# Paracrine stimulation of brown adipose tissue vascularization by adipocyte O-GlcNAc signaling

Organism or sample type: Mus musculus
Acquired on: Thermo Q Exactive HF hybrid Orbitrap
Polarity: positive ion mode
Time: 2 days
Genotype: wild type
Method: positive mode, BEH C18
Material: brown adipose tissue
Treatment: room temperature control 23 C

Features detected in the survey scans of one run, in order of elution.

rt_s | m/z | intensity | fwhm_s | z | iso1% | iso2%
193 | 419.2498 | 2.8e6 | 2 | 1 | 23 | -
193 | 150.0853 | 2.6e6 | 3 | 1 | 11 | 5
193 | 131.9506 | 1.9e6 | 62 | - | - | -
193 | 135.0966 | 1.7e6 | 4 | 1 | 11 | -
193 | 165.1073 | 1.4e6 | 4 | 1 | 13 | -
193 | 148.1060 | 1.3e6 | 2 | 1 | 8 | -
193 | 151.0916 | 1.2e6 | 3 | 1 | 10 | -
193 | 122.0904 | 1.2e6 | 2 | - | - | -
193 | 97.9689 | 1.1e6 | 170 | - | - | -
193 | 232.1106 | 8.1e5 | 3 | 1 | 10 | -
193 | 372.1813 | 7.8e5 | 4 | 1 | 20 | -
193 | 137.1123 | 7.5e5 | 3 | - | - | -
193 | 134.0902 | 6.3e5 | 4 | - | - | -
193 | 179.1230 | 6.3e5 | 3 | 1 | 18 | -
193 | 226.1235 | 6.1e5 | 3 | 1 | 15 | -
193 | 149.0791 | 5.6e5 | 3 | - | - | -
193 | 263.0400 | 4.9e5 | 3 | - | - | -
193 | 149.1124 | 4.7e5 | 4 | - | - | -
193 | 174.0854 | 3.8e5 | 3 | - | - | -
193 | 418.2435 | 3.6e5 | 3 | - | - | -
193 | 162.1076 | 3.4e5 | 3 | - | - | -
193 | 121.0841 | 3.2e5 | 4 | - | - | -
193 | 147.0981 | 3.2e5 | 3 | - | - | -
193 | 121.0823 | 3.2e5 | 3 | - | - | -
194 | 163.1170 | 1.6e6 | 3 | - | - | -
194 | 132.9584 | 1.6e6 | 12 | - | - | -
194 | 190.0835 | 8.5e5 | 3 | - | - | -
194 | 208.1163 | 7.1e5 | 4 | - | - | -
194 | 125.9864 | 5.1e5 | 7 | - | - | -
194 | 224.1283 | 5.0e5 | 208 | 1 | 13 | -
194 | 158.9979 | 3.1e5 | 131 | - | - | -
194 | 309.0454 | 2.9e5 | 3 | - | - | -
195 | 159.0918 | 1.6e6 | 2 | 1 | 17 | -
195 | 414.2185 | 1.0e6 | 2 | 1 | 27 | -
195 | 367.1498 | 4.3e5 | 4 | - | - | -
196 | 159.0919 | 2.4e6 | 2 | 1 | 11 | -
196 | 146.0602 | 2.3e6 | 3 | 1 | 9 | -
196 | 73.0649 | 1.8e6 | 6 | - | - | -
196 | 116.9860 | 1.2e6 | 50 | - | - | -
196 | 118.0653 | 1.2e6 | 3 | 1 | 7 | -
196 | 144.0810 | 1.1e6 | 3 | - | - | -
196 | 214.1187 | 1.1e6 | 3 | - | - | -
196 | 206.0948 | 1.0e6 | 3 | 1 | 10 | -
196 | 132.0809 | 9.7e5 | 3 | - | - | -
196 | 161.9815 | 8.3e5 | 224 | - | - | -
196 | 409.1871 | 6.2e5 | 2 | - | - | -
196 | 170.0602 | 5.1e5 | 3 | 1 | 15 | -
196 | 227.0792 | 4.0e5 | 3 | - | - | -
196 | 221.0922 | 3.0e5 | 4 | - | - | -
196 | 118.0864 | 3.5e6 | 11 | - | - | -
196 | 130.0653 | 1.4e6 | 4 | 1 | 9 | -
196 | 160.0759 | 7.7e5 | 3 | 1 | 12 | -
196 | 139.0731 | 6.9e5 | 5 | - | - | -
196 | 174.0916 | 3.1e5 | 4 | - | - | -
197 | 143.9592 | 2.0e6 | 8 | - | - | -
197 | 191.9720 | 6.1e5 | 254 | - | - | -
197 | 125.9864 | 4.1e5 | 6 | - | - | -
197 | 84.9598 | 2.4e6 | 16 | - | - | -
197 | 98.9843 | 1.3e6 | 7 | - | - | -
199 | 149.9612 | 2.9e6 | 26 | - | - | -
199 | 128.9509 | 1.2e6 | 11 | - | - | -
199 | 159.9694 | 1.5e6 | 5 | - | - | -
199 | 161.9698 | 9.7e5 | 12 | - | - | -
199 | 218.1388 | 8.6e5 | 4 | 1 | 10 | -
201 | 141.9588 | 4.8e6 | 4 | - | - | -
202 | 113.9638 | 1.8e6 | 10 | - | - | -
202 | 116.9721 | 1.3e6 | 9 | - | - | -
202 | 98.9843 | 1.2e6 | 5 | - | - | -
202 | 128.9509 | 1.1e6 | 2 | - | - | -
202 | 161.9698 | 1.0e6 | 5 | - | - | -
202 | 228.1344 | 3.7e5 | 3 | - | - | -
202 | 159.9693 | 1.5e6 | 5 | - | - | -
202 | 125.9864 | 3.5e5 | 3 | - | - | -
204 | 172.9772 | 4.5e6 | 5 | - | - | -
204 | 116.9721 | 1.3e6 | 2 | 1 | 3 | -
204 | 141.9588 | 4.9e6 | 4 | - | - | -
204 | 149.9612 | 2.9e6 | 5 | - | - | -
204 | 128.9509 | 1.1e6 | 2 | 1 | 3 | -
204 | 218.1388 | 7.0e5 | 4 | - | - | -
205 | 167.9718 | 4.2e5 | 133 | - | - | -
206 | 298.0967 | 6.6e5 | 3 | 1 | 12 | -
207 | 141.9588 | 4.8e6 | 4 | - | - | -
207 | 172.9772 | 4.4e6 | 8 | - | - | -
207 | 113.9639 | 1.8e6 | 44 | - | - | -
207 | 128.9509 | 1.2e6 | 11 | - | - | -
207 | 125.9864 | 3.6e5 | 7 | - | - | -
207 | 197.1287 | 3.9e5 | 4 | 1 | 9 | -
208 | 118.0863 | 3.1e6 | 8 | - | - | -
209 | 159.9694 | 1.5e6 | 11 | - | - | -
209 | 229.1548 | 9.1e5 | 10 | 1 | 12 | -
210 | 143.9591 | 1.8e6 | 13 | - | - | -
211 | 141.9588 | 4.8e6 | 4 | - | - | -
211 | 118.0864 | 3.0e6 | 3 | - | - | -
211 | 149.9612 | 2.9e6 | 7 | - | - | -
211 | 161.9698 | 1.0e6 | 10 | - | - | -
212 | 132.9584 | 1.5e6 | 13 | - | - | -
212 | 116.9721 | 1.4e6 | 12 | - | - | -
212 | 73.0649 | 1.3e6 | 9 | - | - | -
213 | 192.0691 | 3.5e5 | 3 | - | - | -
215 | 118.0864 | 3.0e6 | 4 | - | - | -
